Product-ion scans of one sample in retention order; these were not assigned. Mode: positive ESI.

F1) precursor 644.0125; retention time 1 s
272.926;3.9 / 429.753;4.2 / 441.710;3.9 / 455.990;3.1 / 483.730;3.1 / 552.037;4.2 / 553.681;4.0 / 576.254;3.3 / 602.026;12.3 / 603.038;5.0 / 644.009;100.0

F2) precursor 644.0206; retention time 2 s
306.888;4.5 / 318.921;5.1 / 420.760;5.5 / 438.799;5.5 / 439.752;4.4 / 466.728;6.3 / 482.996;5.3 / 555.945;5.0 / 583.014;5.3 / 603.026;6.0 / 637.973;4.7 / 644.019;100.0

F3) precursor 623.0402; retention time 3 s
269.936;3.9 / 287.945;4.0 / 289.941;5.6 / 311.948;4.6 / 331.951;9.8 / 351.958;6.2 / 353.947;3.6 / 391.976;4.0 / 393.970;17.3 / 395.967;3.7 / 413.978;9.1 / 415.976;13.0 / 455.991;17.1 / 457.980;6.3 / 475.997;18.2 / 477.990;31.0 / 478.986;4.0 / 540.005;87.2 / 541.007;8.6 / 558.021;29.8 / 559.026;3.6 / 623.034;100.0

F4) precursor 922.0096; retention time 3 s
319.914;5.6 / 449.389;5.4 / 622.031;5.0 / 635.550;5.7 / 677.960;11.0 / 742.959;4.9 / 775.643;7.0 / 867.887;5.1 / 881.891;5.6 / 922.009;100.0

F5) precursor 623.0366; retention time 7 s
269.940;4.6 / 289.944;7.4 / 290.928;3.8 / 329.956;5.1 / 331.952;11.4 / 351.961;6.9 / 353.955;4.4 / 373.963;5.3 / 393.971;23.1 / 395.967;4.2 / 413.976;14.4 / 415.972;12.7 / 455.986;20.9 / 457.985;6.3 / 475.995;22.6 / 477.990;35.5 / 478.992;4.2 / 540.006;92.1 / 541.010;11.2 / 558.016;32.4 / 623.032;100.0

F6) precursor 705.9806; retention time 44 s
394.020;5.4 / 465.826;5.8 / 582.015;4.6 / 622.023;11.5 / 627.644;4.9 / 644.015;100.0 / 645.016;19.9 / 648.795;4.6 / 685.966;6.8 / 705.991;18.9

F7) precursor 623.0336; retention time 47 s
287.949;4.6 / 289.943;4.6 / 331.954;10.1 / 351.960;7.0 / 353.956;4.4 / 373.963;4.1 / 393.969;20.9 / 413.975;12.7 / 415.972;10.9 / 455.986;16.9 / 457.983;6.3 / 475.994;21.4 / 477.989;35.4 / 540.006;97.3 / 541.008;10.5 / 558.016;28.0 / 623.031;100.0

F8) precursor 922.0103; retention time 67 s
565.958;3.2 / 570.720;3.6 / 622.039;10.2 / 623.792;3.9 / 720.032;3.3 / 791.736;4.7 / 922.002;100.0

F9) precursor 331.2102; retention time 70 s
118.088;68.5 / 119.094;6.3 / 127.085;7.3 / 137.060;5.1 / 149.967;5.7 / 155.083;62.7 / 156.085;10.0 / 172.116;6.2 / 197.097;16.1 / 214.130;100.0 / 215.126;10.8 / 218.117;5.9 / 223.946;4.7 / 237.170;5.8 / 268.874;6.3 / 269.189;5.8 / 310.915;5.1

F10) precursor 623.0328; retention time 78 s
269.938;4.3 / 289.941;5.7 / 331.954;10.5 / 351.961;5.4 / 393.969;15.9 / 413.979;11.3 / 415.973;10.6 / 455.987;15.5 / 457.984;3.7 / 475.993;17.6 / 477.989;29.6 / 478.993;3.8 / 540.006;82.2 / 541.010;9.4 / 558.018;29.8 / 623.032;100.0

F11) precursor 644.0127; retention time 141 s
359.716;6.8 / 435.070;4.8 / 500.798;5.3 / 529.835;6.6 / 625.728;5.8 / 644.007;100.0

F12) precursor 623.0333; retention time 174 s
269.937;3.7 / 289.943;5.5 / 331.953;9.5 / 351.960;6.2 / 393.970;16.9 / 413.977;11.7 / 415.972;11.0 / 455.989;16.4 / 457.983;3.9 / 475.992;17.4 / 477.989;32.3 / 478.989;4.0 / 540.006;76.5 / 541.008;10.6 / 558.017;27.1 / 623.032;100.0

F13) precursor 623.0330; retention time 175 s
269.936;3.7 / 287.948;4.9 / 289.941;5.3 / 291.942;4.3 / 331.952;11.0 / 351.962;6.4 / 373.964;3.7 / 393.972;18.2 / 413.979;12.3 / 415.973;11.5 / 455.988;15.4 / 457.985;3.9 / 475.993;16.9 / 477.989;35.2 / 478.991;4.5 / 540.007;87.8 / 541.009;11.4 / 558.016;29.2 / 623.032;100.0

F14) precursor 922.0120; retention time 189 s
197.007;4.0 / 644.014;6.5 / 729.977;3.5 / 922.015;100.0

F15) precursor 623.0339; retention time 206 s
269.937;4.6 / 287.944;3.5 / 289.941;4.3 / 311.947;4.0 / 331.952;8.7 / 333.947;4.6 / 351.957;6.3 / 353.957;3.9 / 393.969;19.2 / 413.977;12.4 / 415.970;12.0 / 455.986;14.9 / 457.980;4.1 / 475.992;18.6 / 477.989;32.2 / 478.981;3.8 / 540.006;85.3 / 541.010;13.0 / 558.016;25.5 / 559.023;3.5 / 623.031;100.0

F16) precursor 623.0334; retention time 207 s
269.938;3.7 / 274.934;3.7 / 287.948;3.7 / 289.943;6.2 / 331.952;10.6 / 349.965;3.8 / 351.962;7.9 / 353.955;5.1 / 373.964;3.9 / 393.971;21.3 / 413.976;12.3 / 415.971;12.8 / 455.988;16.8 / 457.985;4.7 / 475.994;20.2 / 477.989;31.6 / 478.983;3.7 / 540.006;88.1 / 541.007;11.8 / 558.018;29.8 / 559.020;4.0 / 623.033;100.0

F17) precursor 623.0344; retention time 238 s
289.943;6.7 / 290.928;4.1 / 331.954;9.2 / 351.961;7.4 / 353.955;4.2 / 393.970;19.6 / 413.977;14.0 / 415.973;10.9 / 455.986;16.7 / 457.985;4.6 / 475.994;15.6 / 477.990;32.6 / 478.983;3.9 / 540.006;91.7 / 541.008;11.7 / 558.016;29.9 / 559.019;4.2 / 623.032;100.0

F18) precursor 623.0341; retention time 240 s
287.946;3.7 / 289.944;5.7 / 331.956;9.8 / 351.962;8.5 / 353.955;5.4 / 393.969;19.6 / 413.977;13.0 / 415.974;11.4 / 455.987;16.0 / 457.985;5.3 / 475.994;18.0 / 477.988;31.5 / 478.986;6.1 / 540.006;89.2 / 541.007;9.8 / 558.018;27.9 / 559.020;3.6 / 623.032;100.0

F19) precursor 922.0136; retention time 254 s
301.138;4.9 / 338.259;4.2 / 622.036;7.6 / 739.708;4.5 / 858.667;4.1 / 922.013;100.0

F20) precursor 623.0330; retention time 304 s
125.991;3.8 / 269.935;3.7 / 289.943;7.8 / 311.947;4.8 / 331.953;10.0 / 351.961;8.3 / 353.957;3.9 / 393.970;20.3 / 413.976;12.5 / 415.973;11.4 / 455.988;20.0 / 457.984;6.5 / 475.995;17.5 / 477.990;40.9 / 478.990;3.9 / 540.007;93.1 / 541.011;10.7 / 558.017;31.2 / 559.023;4.4 / 623.032;100.0

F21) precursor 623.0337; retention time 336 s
274.932;3.7 / 287.948;4.0 / 289.943;10.0 / 290.931;4.1 / 291.939;4.4 / 331.953;11.5 / 349.966;4.5 / 351.961;10.3 / 353.954;5.3 / 393.970;21.9 / 413.978;10.9 / 415.973;10.2 / 455.987;18.8 / 457.982;6.6 / 475.993;19.4 / 477.989;34.7 / 540.007;93.9 / 541.010;12.3 / 558.018;30.5 / 559.017;4.3 / 623.032;100.0

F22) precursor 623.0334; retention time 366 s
289.942;4.8 / 331.953;10.6 / 333.949;3.5 / 351.961;4.9 / 353.955;4.1 / 393.970;20.3 / 413.976;12.4 / 415.972;10.7 / 455.986;15.2 / 457.988;4.0 / 475.994;14.7 / 477.991;29.7 / 478.984;4.3 / 540.007;84.9 / 541.007;9.6 / 558.017;24.2 / 559.021;3.6 / 623.031;100.0

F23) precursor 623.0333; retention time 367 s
269.937;3.7 / 287.947;3.8 / 289.943;6.0 / 290.926;4.4 / 331.954;10.6 / 333.950;4.0 / 351.960;8.8 / 353.958;3.7 / 373.962;3.7 / 393.971;21.7 / 413.977;14.7 / 415.971;12.6 / 455.988;16.9 / 457.984;6.1 / 475.993;19.4 / 477.990;31.8 / 540.006;85.6 / 541.008;11.9 / 558.016;28.0 / 559.016;3.7 / 623.031;100.0

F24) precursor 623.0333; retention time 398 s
125.991;4.1 / 269.937;3.6 / 287.950;5.0 / 289.944;5.7 / 290.929;4.2 / 291.940;4.5 / 331.954;6.8 / 351.961;7.5 / 391.975;3.6 / 393.971;20.8 / 413.979;10.1 / 415.972;11.8 / 455.987;17.5 / 457.981;6.4 / 475.993;18.4 / 477.989;30.5 / 478.991;4.4 / 540.006;87.9 / 541.009;9.1 / 558.017;31.5 / 623.032;100.0

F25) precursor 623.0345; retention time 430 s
269.936;4.0 / 287.948;3.6 / 289.944;5.9 / 290.926;4.4 / 331.955;10.3 / 351.958;5.7 / 393.971;18.2 / 413.976;11.2 / 415.971;11.2 / 455.990;17.1 / 457.982;5.8 / 475.995;20.2 / 477.990;33.4 / 478.990;4.1 / 540.007;83.8 / 541.011;8.2 / 558.016;28.8 / 559.018;3.6 / 623.032;100.0

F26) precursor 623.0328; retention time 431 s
289.943;5.2 / 329.957;4.2 / 331.955;7.1 / 351.958;6.1 / 353.955;4.9 / 393.970;18.6 / 413.978;10.6 / 415.973;13.9 / 455.986;16.6 / 457.982;4.0 / 475.994;17.1 / 477.990;30.3 / 540.007;79.1 / 541.010;10.6 / 558.017;24.8 / 559.019;3.9 / 623.031;100.0

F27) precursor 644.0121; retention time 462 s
352.885;4.4 / 498.845;4.7 / 505.691;5.7 / 568.686;5.5 / 584.228;4.5 / 602.029;10.4 / 644.005;100.0

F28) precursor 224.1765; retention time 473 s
96.066;4.0 / 97.079;30.6 / 106.066;3.5 / 126.095;4.5 / 128.107;9.4 / 137.105;4.2 / 138.091;3.6 / 148.111;4.6 / 153.102;3.6 / 163.064;4.8 / 164.089;3.9 / 164.954;3.8 / 165.140;16.1 / 166.139;5.0 / 166.947;3.6 / 178.073;14.8 / 181.914;4.0 / 182.168;13.0 / 195.112;4.0 / 200.972;4.1 / 201.915;3.8 / 202.960;7.9 / 202.982;3.8 / 204.148;4.0 / 204.936;3.8 / 214.925;3.9 / 222.160;7.9 / 224.176;100.0

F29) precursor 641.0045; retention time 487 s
122.990;30.2 / 244.127;30.9 / 261.141;34.6 / 267.088;40.1 / 304.156;29.4 / 376.879;36.8 / 380.889;32.7 / 415.170;33.8 / 424.344;33.1 / 431.924;28.7 / 456.186;32.7 / 462.084;38.2 / 472.240;64.7 / 482.820;33.4 / 495.904;40.1 / 515.750;30.2 / 522.515;33.1 / 539.085;32.0 / 541.281;36.4 / 546.516;38.2 / 566.222;38.6 / 568.742;40.4 / 578.803;53.3 / 580.934;28.7 / 598.299;36.4 / 601.974;36.4 / 602.020;100.0 / 622.035;30.5

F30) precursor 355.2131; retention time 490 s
113.037;8.5 / 120.082;10.4 / 121.083;8.5 / 137.105;8.9 / 151.122;9.2 / 160.067;7.5 / 171.118;8.2 / 175.086;18.9 / 178.063;8.0 / 179.123;7.7 / 186.133;11.1 / 195.117;6.6 / 203.082;17.8 / 207.979;7.6 / 209.133;8.4 / 212.089;6.3 / 213.182;9.3 / 226.151;8.0 / 231.149;9.6 / 259.142;8.6 / 291.072;12.3 / 293.103;6.4 / 299.047;8.7 / 303.097;12.3 / 307.204;6.7 / 312.218;8.7 / 331.211;9.6 / 355.212;100.0

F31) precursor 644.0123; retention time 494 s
129.030;8.5 / 143.004;6.5 / 151.106;6.9 / 169.092;7.0 / 171.069;6.0 / 199.076;7.6 / 211.110;6.5 / 213.046;7.0 / 283.106;17.5 / 296.205;8.4 / 323.061;11.3 / 323.914;6.0 / 333.155;7.2 / 359.181;7.8 / 369.260;7.4 / 433.760;6.8 / 448.892;7.5 / 451.803;6.0 / 471.886;6.3 / 474.031;6.7 / 499.729;8.8 / 516.788;7.0 / 516.949;6.0 / 562.014;6.1 / 582.016;7.4 / 602.022;23.5 / 602.775;8.0 / 644.011;100.0

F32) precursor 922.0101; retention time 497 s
237.127;4.0 / 261.123;5.4 / 283.102;18.8 / 300.134;4.3 / 302.208;4.9 / 315.020;4.0 / 317.083;4.5 / 430.089;3.9 / 449.238;7.3 / 466.056;5.9 / 498.250;4.8 / 540.143;4.9 / 558.756;4.1 / 564.045;4.1 / 571.506;4.4 / 623.039;4.0 / 631.026;4.7 / 663.964;5.0 / 665.462;5.5 / 665.843;4.4 / 670.551;4.9 / 674.953;4.7 / 675.889;5.1 / 678.149;4.2 / 687.786;5.5 / 725.901;4.6 / 919.167;5.3 / 922.008;100.0

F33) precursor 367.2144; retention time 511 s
107.053;7.2 / 121.002;7.9 / 138.118;19.9 / 140.072;6.3 / 149.019;6.8 / 151.122;100.0 / 152.128;29.4 / 153.124;7.2 / 185.130;18.9 / 197.129;8.0 / 227.136;9.0 / 237.063;7.4 / 238.972;8.7 / 239.959;7.5 / 241.022;7.1 / 259.027;9.6 / 262.068;9.5 / 270.104;7.5 / 294.943;8.8 / 318.958;6.3 / 319.091;9.5 / 319.147;6.8 / 320.097;6.7 / 337.106;27.5 / 338.096;7.6 / 346.150;6.4 / 365.185;9.2 / 367.212;17.2

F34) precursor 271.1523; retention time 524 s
114.091;5.8 / 127.074;5.5 / 138.127;10.7 / 147.081;4.5 / 151.069;5.7 / 160.030;5.0 / 184.148;4.1 / 189.974;4.3 / 193.142;4.7 / 201.057;4.1 / 206.984;7.4 / 210.130;5.3 / 211.144;100.0 / 212.147;15.1 / 213.117;4.3 / 213.160;5.3 / 220.891;7.7 / 227.115;4.9 / 230.004;4.3 / 241.023;8.1 / 242.025;4.4 / 243.019;6.1 / 248.133;8.3 / 252.070;6.2 / 261.013;4.7

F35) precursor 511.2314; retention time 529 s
100.079;7.0 / 107.052;6.8 / 127.084;4.7 / 140.067;5.2 / 153.015;5.1 / 173.120;6.7 / 203.129;4.9 / 205.085;6.4 / 207.003;5.2 / 220.049;4.5 / 220.106;5.4 / 236.138;4.8 / 241.023;4.5 / 241.129;4.6 / 243.969;5.9 / 267.109;100.0 / 268.115;14.7 / 292.157;4.5 / 301.085;11.3 / 303.113;4.4 / 319.088;9.4 / 336.013;5.0 / 352.163;5.6 / 365.172;4.4 / 399.160;4.7 / 452.048;5.1 / 463.174;4.6 / 509.286;7.4

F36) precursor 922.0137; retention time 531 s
174.082;5.9 / 233.131;11.7 / 236.150;6.3 / 247.094;6.8 / 267.110;8.9 / 271.167;5.8 / 277.842;7.1 / 301.131;6.0 / 305.246;5.9 / 306.118;6.0 / 333.129;5.9 / 347.120;6.2 / 371.990;6.0 / 382.090;5.9 / 393.697;6.7 / 408.930;6.6 / 430.163;6.8 / 467.744;6.3 / 472.000;6.4 / 479.003;7.3 / 497.285;6.6 / 520.256;7.6 / 534.193;6.8 / 780.701;7.2 / 798.147;7.0 / 798.711;7.3 / 820.039;6.6 / 922.007;100.0

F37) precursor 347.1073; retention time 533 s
125.068;5.8 / 130.065;25.2 / 139.085;29.5 / 140.067;5.0 / 153.063;8.7 / 164.935;4.9 / 165.066;5.8 / 168.994;5.6 / 189.121;6.1 / 192.005;7.7 / 195.994;5.4 / 196.095;15.2 / 210.008;5.0 / 211.014;5.1 / 217.049;11.6 / 253.997;8.2 / 257.993;7.5 / 267.097;5.1 / 269.126;5.0 / 277.139;5.2 / 280.064;6.7 / 283.065;5.4 / 285.101;5.1 / 297.039;5.2 / 303.125;16.7 / 329.099;6.8 / 332.093;5.2 / 347.106;100.0

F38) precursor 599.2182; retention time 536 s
108.043;8.3 / 171.101;8.0 / 189.081;6.6 / 204.063;8.7 / 249.076;8.0 / 301.071;55.2 / 319.113;11.5 / 320.171;6.3 / 321.085;5.9 / 321.130;100.0 / 321.241;12.1 / 323.054;41.5 / 323.182;11.6 / 323.249;8.1 / 326.656;6.0 / 353.001;6.2 / 353.058;6.2 / 371.070;20.0 / 375.143;7.9 / 376.053;10.1 / 398.873;5.9 / 427.212;10.9 / 449.012;7.5 / 472.040;6.2 / 538.468;6.8 / 556.950;8.4 / 558.008;8.0 / 597.171;7.0

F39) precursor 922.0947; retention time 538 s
132.098;13.0 / 185.011;13.9 / 228.863;19.8 / 235.066;16.6 / 245.128;21.9 / 267.112;100.0 / 268.113;25.8 / 285.114;12.0 / 301.077;58.0 / 302.068;14.8 / 321.129;13.0 / 321.237;10.7 / 386.961;9.9 / 395.368;13.9 / 398.020;9.8 / 411.012;10.2 / 411.913;11.3 / 431.060;9.6 / 434.975;21.1 / 443.153;15.3 / 471.001;14.1 / 478.770;10.7 / 488.114;13.6 / 554.213;12.7 / 560.115;10.8 / 586.202;11.1 / 709.032;9.8 / 750.144;12.3

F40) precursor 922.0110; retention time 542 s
175.030;5.9 / 176.027;6.9 / 190.854;6.7 / 214.080;5.4 / 215.057;6.8 / 235.144;8.5 / 253.150;5.4 / 267.163;5.1 / 288.948;5.1 / 301.079;5.6 / 306.119;25.5 / 307.124;5.9 / 340.123;6.3 / 415.138;5.8 / 471.055;5.6 / 503.877;5.6 / 536.758;5.0 / 586.555;6.8 / 591.877;5.7 / 599.203;5.1 / 644.008;6.6 / 645.052;7.1 / 677.049;5.3 / 749.926;5.1 / 752.863;6.4 / 772.379;5.1 / 839.312;5.1 / 922.004;100.0

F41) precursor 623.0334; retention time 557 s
269.937;4.8 / 289.944;5.1 / 290.926;3.8 / 331.953;10.9 / 351.961;7.1 / 352.941;3.9 / 373.970;3.7 / 393.970;17.6 / 413.978;13.1 / 415.972;9.9 / 455.988;18.9 / 457.983;6.5 / 475.996;19.6 / 477.990;39.3 / 540.006;87.1 / 541.008;12.8 / 558.015;26.3 / 559.021;3.9 / 623.032;100.0

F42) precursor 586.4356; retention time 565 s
110.074;6.1 / 111.107;7.7 / 182.117;4.7 / 219.216;6.2 / 221.059;4.7 / 222.016;5.0 / 235.005;5.1 / 235.120;55.3 / 236.117;5.2 / 237.135;8.5 / 247.133;5.1 / 253.211;6.7 / 269.940;5.4 / 337.777;5.2 / 337.943;5.9 / 340.946;5.8 / 341.811;5.1 / 354.070;5.1 / 357.147;4.9 / 362.051;5.0 / 412.103;4.8 / 528.171;5.2 / 541.098;5.7 / 558.016;29.8 / 568.416;10.3 / 570.137;6.1 / 570.392;7.8 / 586.432;100.0

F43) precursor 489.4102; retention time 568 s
157.018;5.5 / 213.973;4.8 / 250.112;4.5 / 252.949;4.6 / 274.098;4.8 / 291.117;5.9 / 293.165;6.3 / 299.096;5.9 / 301.033;5.1 / 303.053;6.7 / 326.128;4.7 / 339.017;5.8 / 363.137;4.6 / 374.095;5.2 / 391.051;5.1 / 392.357;4.7 / 407.172;4.8 / 444.265;6.7 / 444.349;100.0 / 444.442;5.6 / 445.355;46.4 / 446.354;12.5 / 487.324;4.5 / 489.407;41.7

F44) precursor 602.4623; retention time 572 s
151.150;1.7 / 166.059;5.0 / 178.133;1.9 / 179.140;1.7 / 180.173;1.7 / 206.133;1.7 / 223.155;4.5 / 230.103;2.1 / 235.129;1.6 / 248.895;1.8 / 251.151;19.9 / 252.152;6.5 / 285.885;2.0 / 304.885;1.8 / 342.039;1.7 / 350.975;1.7 / 379.145;1.9 / 392.339;2.0 / 408.907;1.7 / 431.259;1.7 / 444.355;1.8 / 461.393;3.5 / 518.369;2.4 / 574.466;1.9 / 585.449;6.0 / 586.445;2.9 / 600.279;2.1 / 602.462;100.0

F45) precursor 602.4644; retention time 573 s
136.932;3.4 / 194.032;3.4 / 197.013;2.6 / 203.004;2.3 / 205.125;3.1 / 250.061;3.9 / 251.151;29.6 / 252.146;2.6 / 252.163;3.0 / 267.016;2.8 / 267.100;2.7 / 281.014;2.5 / 286.151;2.4 / 296.163;2.9 / 368.160;2.6 / 383.216;2.4 / 390.093;2.9 / 426.872;2.5 / 439.885;2.5 / 461.395;4.1 / 466.961;2.4 / 471.198;2.4 / 517.371;2.6 / 518.213;3.7 / 574.464;3.2 / 583.163;3.1 / 585.431;4.8 / 602.462;100.0

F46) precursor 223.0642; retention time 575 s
107.969;41.6 / 159.874;43.9 / 165.023;39.3 / 165.076;58.4 / 165.092;49.7 / 166.017;43.4 / 169.060;49.7 / 191.002;38.7 / 197.137;41.6 / 207.034;53.8 / 209.018;100.0 / 211.015;41.6

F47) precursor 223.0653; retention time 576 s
137.059;26.2 / 138.989;25.1 / 165.027;30.5 / 167.952;26.9 / 169.037;28.7 / 185.933;26.9 / 187.035;35.1 / 191.005;37.3 / 191.980;26.5 / 194.999;34.4 / 195.053;26.5 / 195.103;31.5 / 196.982;24.4 / 207.028;100.0 / 208.034;48.8 / 209.010;36.5

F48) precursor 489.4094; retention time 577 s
135.133;6.5 / 140.069;5.9 / 156.055;5.0 / 175.032;5.9 / 202.086;5.4 / 217.126;4.8 / 229.051;5.0 / 250.981;4.8 / 261.986;4.8 / 264.953;4.8 / 267.112;5.2 / 268.094;5.0 / 290.191;5.5 / 296.782;4.8 / 297.076;6.3 / 315.233;5.5 / 316.130;5.9 / 355.963;5.3 / 360.157;5.7 / 369.282;6.0 / 389.121;6.2 / 408.000;4.9 / 426.345;20.1 / 444.351;100.0 / 445.349;30.5 / 446.355;13.0 / 447.356;6.0 / 489.410;36.6

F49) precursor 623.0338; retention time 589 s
245.937;3.9 / 269.941;4.3 / 274.931;3.5 / 287.950;3.7 / 289.945;6.9 / 290.927;4.9 / 291.939;3.9 / 331.954;12.4 / 333.951;5.6 / 349.964;3.7 / 351.960;9.2 / 353.955;3.3 / 393.971;20.6 / 395.968;3.4 / 413.975;13.5 / 415.972;13.2 / 455.987;15.9 / 457.978;4.9 / 475.995;21.8 / 477.989;28.9 / 478.992;4.9 / 540.007;93.9 / 541.012;12.5 / 558.017;28.7 / 559.019;3.7 / 623.031;100.0

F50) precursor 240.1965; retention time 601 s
133.072;38.7 / 141.091;51.0 / 149.130;57.4 / 157.068;33.8 / 159.083;45.6 / 166.070;48.5 / 178.127;48.5 / 185.096;45.1 / 187.106;33.8 / 190.052;32.8 / 191.008;51.5 / 192.085;35.3 / 193.079;35.3 / 199.114;40.2 / 207.071;36.3 / 208.104;42.7 / 210.091;96.6 / 214.121;38.2 / 220.077;78.4 / 221.074;58.8 / 225.040;100.0 / 225.098;74.0 / 227.026;49.5 / 228.018;54.4 / 228.934;54.9

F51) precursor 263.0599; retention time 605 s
190.068;3.9 / 216.081;5.1 / 217.075;15.4 / 218.078;3.6 / 245.072;100.0 / 246.077;14.2

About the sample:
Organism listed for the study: Colostethus panamansis
Instrument: maXis
Medium: R2A broth
Extract: ethyl acetate
Setting: ventral skin
Project: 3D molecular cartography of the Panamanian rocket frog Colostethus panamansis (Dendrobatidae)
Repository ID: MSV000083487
